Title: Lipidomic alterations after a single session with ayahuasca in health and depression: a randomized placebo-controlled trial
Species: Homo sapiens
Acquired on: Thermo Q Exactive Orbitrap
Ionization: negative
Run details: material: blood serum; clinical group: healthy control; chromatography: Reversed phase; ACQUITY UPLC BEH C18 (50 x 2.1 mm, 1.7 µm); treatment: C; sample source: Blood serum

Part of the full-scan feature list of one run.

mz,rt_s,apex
141.0531,51,3.9e5
149.0607,51,1.8e5
263.1289,51,1.3e5
259.0950,51,9.0e4
387.0261,52,4.8e5
311.1402,52,4.8e5
103.0401,52,2.5e5
173.1181,52,1.9e5
228.1604,52,1.9e5
163.0764,52,1.7e5
306.0265,52,1.6e5
145.0869,52,1.4e5
185.0437,52,1.2e5
898.5788,52,1.0e5
393.1434,52,9.2e4
345.0154,52,8.2e4
148.9799,53,2.1e5
227.1289,53,1.9e5
141.0626,53,1.8e5
185.1295,53,1.5e5
148.9910,53,1.3e5
229.0450,53,1.3e5
335.0336,53,1.3e5
469.0291,53,1.0e5
304.9642,53,9.3e4
167.0017,53,9.1e4
474.9081,53,8.7e4
262.9896,54,4.9e5
375.1787,54,4.8e5
449.1498,54,3.7e5
309.1706,54,2.6e5
340.9668,54,2.2e5
165.0919,54,2.1e5
447.1342,54,2.0e5
291.0077,54,1.8e5
187.1339,54,1.7e5
253.0306,54,1.7e5
378.1530,54,1.7e5
315.1810,54,1.1e5
197.9631,54,1.1e5
147.9629,54,1.0e5
157.0117,54,9.9e4
247.0135,54,9.9e4
118.0411,54,9.6e4
257.0518,54,9.5e4
305.0369,54,9.2e4
263.0125,54,8.2e4
236.1054,54,4.9e5
221.1545,54,3.2e5
215.1287,54,2.6e5
220.1464,54,1.7e5
144.0277,54,1.4e5
351.1342,54,1.3e5
329.2332,54,9.8e4
225.1608,54,9.7e4
188.8975,54,8.2e4
151.0260,55,3.4e5
376.1015,55,1.7e5
199.1339,55,1.6e5
249.1494,55,1.1e5
449.0977,55,8.1e4
195.1389,56,2.0e5
403.1205,56,1.3e5
448.3068,56,1.2e5
167.1076,56,1.0e5
141.0112,57,4.0e5
482.1492,57,2.5e5
473.2393,57,1.0e5
333.2070,57,9.2e4
341.1089,57,8.6e4
131.0350,57,4.1e5
279.0390,57,4.0e5
149.0454,57,2.9e5
358.9455,57,2.4e5
263.0178,57,2.0e5
281.0360,57,1.8e5
183.0065,57,1.4e5
261.0592,57,1.4e5
125.9002,57,1.4e5
114.9363,57,1.2e5
500.9159,57,1.2e5
298.9895,57,1.2e5
207.0511,57,9.3e4
391.2856,57,8.7e4
155.1077,57,8.6e4
256.0597,57,8.3e4
243.0621,58,4.1e5
199.0379,58,3.9e5
321.0803,58,3.0e5
306.0578,58,3.0e5
163.0612,58,2.5e5
474.8539,58,2.4e5
225.0617,58,2.2e5
140.9720,58,2.1e5
225.1114,58,1.6e5
125.0244,58,1.5e5
316.9244,58,1.3e5
727.3188,58,1.1e5
293.0489,58,1.0e5
147.0298,58,8.4e4
